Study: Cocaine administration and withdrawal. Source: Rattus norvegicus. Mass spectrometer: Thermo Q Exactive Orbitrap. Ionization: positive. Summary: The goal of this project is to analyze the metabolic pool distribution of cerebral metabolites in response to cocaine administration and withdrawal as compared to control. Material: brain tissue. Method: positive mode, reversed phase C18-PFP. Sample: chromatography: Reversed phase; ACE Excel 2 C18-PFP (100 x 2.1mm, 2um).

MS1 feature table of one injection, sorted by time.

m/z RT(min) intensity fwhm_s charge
298.1 5.19 5.3e4 4 -
281.2 5.19 4.9e4 4 -
164.3 5.19 3.9e4 9 -
227.2 5.19 3.0e4 23 -
191.2 5.20 4.3e4 16 -
365.2 5.20 3.7e4 3 -
256.2 5.20 3.6e4 3 -
284.0 5.21 8.9e4 2 -
269.1 5.21 3.8e4 8 -
319.3 5.21 3.6e4 3 -
589.8 5.21 3.3e4 3 -
314.2 5.21 6.8e4 3 -
285.1 5.21 3.1e4 10 -
105.0 5.22 8.6e4 19 -
268.2 5.22 3.6e4 12 -
465.3 5.22 3.6e4 3 -
737.6 5.22 3.1e4 3 -
289.1 5.22 1.1e5 3 -
461.3 5.22 9.0e4 2 -
463.3 5.22 7.2e4 2 -
420.0 5.22 6.3e4 3 -
200.2 5.22 5.3e4 11 -
462.4 5.22 5.2e4 2 -
492.1 5.22 4.6e4 2 1
392.3 5.22 4.6e4 3 -
388.1 5.22 3.9e4 2 -
296.2 5.22 3.6e4 10 -
425.2 5.22 3.4e4 4 -
422.2 5.22 2.9e4 4 -
329.2 5.23 8.1e4 2 -
450.0 5.23 6.2e4 2 -
429.3 5.23 3.3e4 4 -
445.2 5.24 4.0e4 4 -
389.1 5.24 3.1e4 2 -
301.2 5.25 1.1e5 3 -
271.2 5.25 5.0e4 8 -
645.8 5.25 4.8e4 3 -
714.1 5.25 4.8e4 2 -
651.4 5.25 2.9e4 7 -
339.3 5.25 1.2e5 2 -
272.0 5.25 1.1e5 2 -
333.4 5.25 6.8e4 2 -
205.2 5.25 4.6e4 23 -
299.2 5.25 4.2e4 3 -
684.3 5.25 3.2e4 2 -
646.2 5.25 3.0e4 3 -
338.2 5.26 4.0e4 3 -
200.8 5.27 1.2e5 7 -
538.2 5.27 4.9e4 2 1
619.6 5.27 4.0e4 6 -
282.6 5.27 3.9e4 3 -
399.2 5.27 3.5e4 4 -
193.1 5.27 3.0e4 18 -
372.2 5.27 2.8e4 9 -
95.8 5.28 7.5e4 2 -
340.3 5.28 4.2e4 4 -
345.3 5.28 3.5e4 6 -
358.2 5.28 3.2e4 4 -
402.3 5.29 3.2e4 5 -
395.2 5.30 2.9e4 7 -
273.2 5.30 4.8e4 6 -
668.3 5.30 3.6e4 5 -
286.1 5.30 3.2e4 5 -
235.1 5.30 2.8e4 3 -
282.3 5.31 3.2e4 4 -
171.2 5.31 2.8e4 7 -
289.4 5.32 5.5e4 3 -
207.2 5.32 5.0e4 3 -
718.2 5.32 3.8e4 3 -
376.2 5.32 3.4e4 7 -
264.1 5.32 3.3e4 5 -
667.4 5.32 3.3e4 7 -
638.4 5.32 3.0e4 4 -
308.2 5.32 3.0e4 6 -
352.3 5.32 2.9e4 5 -
621.6 5.32 2.9e4 7 -
550.8 5.33 9.7e4 2 1
167.1 5.33 8.2e4 6 -
309.3 5.33 4.6e4 3 -
357.3 5.33 4.1e4 6 -
95.4 5.33 3.9e4 4 -
293.2 5.33 3.7e4 5 -
274.2 5.33 3.3e4 15 -
258.2 5.33 3.0e4 7 -
304.1 5.33 9.9e4 2 1
295.3 5.33 7.2e4 3 -
312.1 5.33 4.8e4 3 -
287.1 5.33 3.5e4 4 -
317.3 5.33 3.3e4 3 -
639.3 5.33 3.2e4 6 -
488.2 5.34 6.6e4 2 1
444.2 5.34 5.9e4 3 -
532.4 5.34 5.3e4 3 -
537.4 5.34 4.5e4 4 -
401.3 5.34 4.1e4 5 -
405.3 5.34 4.0e4 4 -
330.3 5.34 3.6e4 2 -
664.4 5.34 3.4e4 3 -
356.3 5.34 3.2e4 3 -
542.4 5.35 9.4e4 2 1
